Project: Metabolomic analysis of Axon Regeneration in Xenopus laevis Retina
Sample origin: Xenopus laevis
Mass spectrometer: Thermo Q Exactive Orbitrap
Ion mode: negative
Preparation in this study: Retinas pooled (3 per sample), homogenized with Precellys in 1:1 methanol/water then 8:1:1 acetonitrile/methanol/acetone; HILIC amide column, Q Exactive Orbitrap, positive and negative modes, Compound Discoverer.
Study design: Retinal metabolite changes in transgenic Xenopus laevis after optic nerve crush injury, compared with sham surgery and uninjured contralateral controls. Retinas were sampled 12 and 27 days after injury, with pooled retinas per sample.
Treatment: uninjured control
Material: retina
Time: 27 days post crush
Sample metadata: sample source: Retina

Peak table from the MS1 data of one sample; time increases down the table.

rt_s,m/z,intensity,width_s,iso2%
719,158.846,3.3e4,4,-
719,257.819,3.0e4,5,-
719,189.857,2.9e4,4,-
719,201.802,2.9e4,4,-
719,255.822,2.5e4,9,-
719,136.862,2.4e4,4,-
719,155.873,1.5e4,10,-
719,205.839,1.2e4,15,-
719,259.816,1.2e4,7,-
719,136.861,1.0e4,4,-
719,286.081,9.5e3,4,-
719,219.855,7.5e3,4,-
719,186.103,6.9e3,4,-
719,221.852,6.3e3,4,-
719,381.160,6.1e3,7,-
719,188.897,5.7e3,8,-
719,167.931,5.3e3,4,-
719,212.979,5.0e3,40,-
719,142.909,4.6e3,9,-
719,191.855,4.5e3,7,-
719,105.959,4.4e3,18,-
719,244.985,4.1e3,38,-
719,262.976,3.9e3,9,-
719,228.994,3.4e3,8,-
719,162.902,3.2e3,12,-
719,162.982,2.9e3,13,-
719,206.012,2.5e3,8,-
719,236.096,2.2e3,12,-
724,189.857,1.7e4,3,-
725,134.864,5.4e4,3,-
725,187.860,4.2e4,3,-
725,190.928,3.7e4,3,-
725,158.846,3.4e4,3,-
725,134.865,3.2e4,3,-
725,170.870,3.0e4,3,-
725,105.018,2.8e4,3,-
725,180.972,2.4e4,3,-
725,204.944,2.4e4,3,-
725,136.862,2.2e4,4,-
725,258.047,2.1e4,4,-
725,166.832,2.0e4,4,-
725,172.867,1.8e4,3,-
725,180.899,1.6e4,3,-
725,174.955,1.6e4,4,-
725,127.000,1.5e4,3,-
725,163.839,1.3e4,3,-
725,184.886,1.3e4,6,-
725,248.961,1.1e4,3,-
725,119.034,1.1e4,7,-
725,128.959,1.1e4,4,-
725,188.971,7.9e3,6,-
725,136.861,6.9e3,4,-
725,194.915,6.8e3,6,-
725,135.970,6.0e3,4,-
725,236.087,5.1e3,5,-
725,170.943,5.0e3,7,-
725,194.988,4.8e3,5,-
725,140.912,4.2e3,17,-
725,189.931,4.1e3,5,-
725,148.006,3.9e3,6,-
725,248.887,3.5e3,7,-
725,330.964,3.4e3,9,-
729,164.835,5.7e4,4,-
729,134.864,3.4e4,4,-
729,187.860,2.4e4,4,-
729,189.857,1.7e4,4,-
729,158.846,1.3e4,4,-
729,190.928,6.1e3,7,-
729,166.915,2.7e3,20,-
735,235.083,5.4e4,3,-
735,134.865,4.6e4,3,-
735,218.093,4.2e4,3,-
735,210.061,2.3e4,7,-
735,201.802,2.2e4,4,-
735,174.955,1.4e4,9,-
735,257.819,1.3e4,8,-
735,255.822,1.1e4,9,-
735,214.135,7.9e3,8,-
735,381.160,7.8e3,5,-
735,200.119,7.3e3,3,-
735,135.970,7.2e3,3,-
735,186.103,6.9e3,4,-
735,148.006,5.9e3,3,-
735,138.859,5.3e3,14,-
735,221.852,5.2e3,6,-
735,102.955,4.8e3,5,-
735,157.872,4.7e3,9,-
735,129.975,3.9e3,8,-
735,140.985,2.9e3,6,-
735,262.903,2.6e3,6,-
735,789.413,2.5e3,9,-
735,157.870,2.3e3,22,-
736,92.006,3.0e4,6,-
736,128.959,1.5e4,6,-
736,94.989,1.4e4,4,-
736,186.883,9.9e3,7,-
736,93.007,9.4e3,7,-
736,92.927,4.6e3,6,-
736,96.986,4.2e3,8,-
736,130.956,3.3e3,4,-
736,88.003,2.5e3,7,-
736,158.978,2.5e3,4,-
736,126.935,2.5e3,12,-
738,119.034,1.9e4,6,-
739,158.846,4.2e4,3,-
739,170.870,3.7e4,3,-
739,204.944,3.4e4,4,-
739,136.862,3.3e4,4,-
739,172.867,2.4e4,4,-
739,180.972,1.9e4,6,-
739,166.832,1.9e4,6,-
739,180.899,1.9e4,4,-
739,184.886,1.8e4,4,-
739,127.000,1.7e4,7,-
739,161.842,1.4e4,9,-
739,218.959,1.1e4,8,-
739,136.861,1.1e4,5,-
739,194.915,1.0e4,7,-
739,188.971,9.9e3,4,-
739,209.068,9.9e3,4,-
739,248.960,9.9e3,4,-
739,258.916,8.2e3,6,-
739,182.896,7.9e3,6,-
739,200.119,7.8e3,6,-
739,194.988,5.1e3,14,-
739,316.948,4.9e3,9,-
739,262.976,3.8e3,7,-
739,236.096,2.7e3,10,-
743,189.857,8.2e3,4,-
743,158.846,4.9e3,5,-
747,190.928,3.0e4,4,-
749,136.862,5.3e4,4,-
749,204.944,5.0e4,4,-
749,180.972,3.6e4,4,-
749,127.000,3.1e4,4,-
749,201.802,3.0e4,4,-
749,180.899,2.9e4,6,-
749,174.955,2.2e4,9,-
749,184.886,1.9e4,5,-
749,128.958,1.9e4,4,-
749,155.873,1.7e4,4,-
749,286.081,1.4e4,4,-
749,186.883,1.3e4,7,-
749,218.959,1.3e4,10,-
749,146.938,1.3e4,10,-
749,188.971,1.2e4,6,-
749,258.916,1.1e4,9,-
749,214.135,1.1e4,4,-
749,191.855,1.1e4,4,-
749,219.855,1.1e4,4,-
749,126.880,1.0e4,8,-
749,200.119,9.4e3,4,-
749,148.006,8.5e3,4,-
749,129.975,8.3e3,8,-
749,164.926,8.1e3,8,-
749,185.865,7.2e3,18,-
749,206.944,7.0e3,10,-
749,170.944,6.9e3,9,-
749,160.953,6.8e3,9,-
749,157.872,6.8e3,4,-
749,128.877,6.6e3,8,-
749,159.878,6.3e3,8,-
749,173.084,6.2e3,5,-
749,119.946,5.9e3,8,-
749,105.959,5.7e3,6,-
749,174.864,5.7e3,7,-
749,228.994,5.4e3,10,-
749,248.887,5.3e3,12,-
749,298.097,5.1e3,9,-
749,284.081,5.0e3,4,-
749,238.932,4.7e3,7,-
749,203.947,4.7e3,10,-
749,214.880,4.3e3,7,-
749,157.862,3.8e3,8,-
749,188.933,3.8e3,10,-
749,150.925,3.7e3,10,-
749,168.875,3.6e3,7,-
749,206.012,3.6e3,9,-
749,179.902,3.6e3,8,-
749,208.826,3.5e3,7,-
749,178.815,3.3e3,6,-
749,135.075,3.3e3,6,-
749,176.817,3.3e3,5,-
749,262.903,3.3e3,8,-
749,182.022,3.2e3,9,-
749,202.987,3.1e3,7,-
749,307.961,3.0e3,8,-
749,140.985,2.8e3,8,-
749,398.951,2.7e3,8,-
749,170.872,2.7e3,5,-
749,142.896,2.4e3,8,-
749,183.848,2.4e3,8,-
749,249.099,2.3e3,6,-
749,169.873,2.3e3,23,-
749,206.789,2.2e3,8,-
749,277.131,2.2e3,9,-
752,80.974,5.3e4,3,-
752,84.950,4.6e4,5,-
752,82.971,2.1e4,3,-
752,102.956,1.3e4,6,-
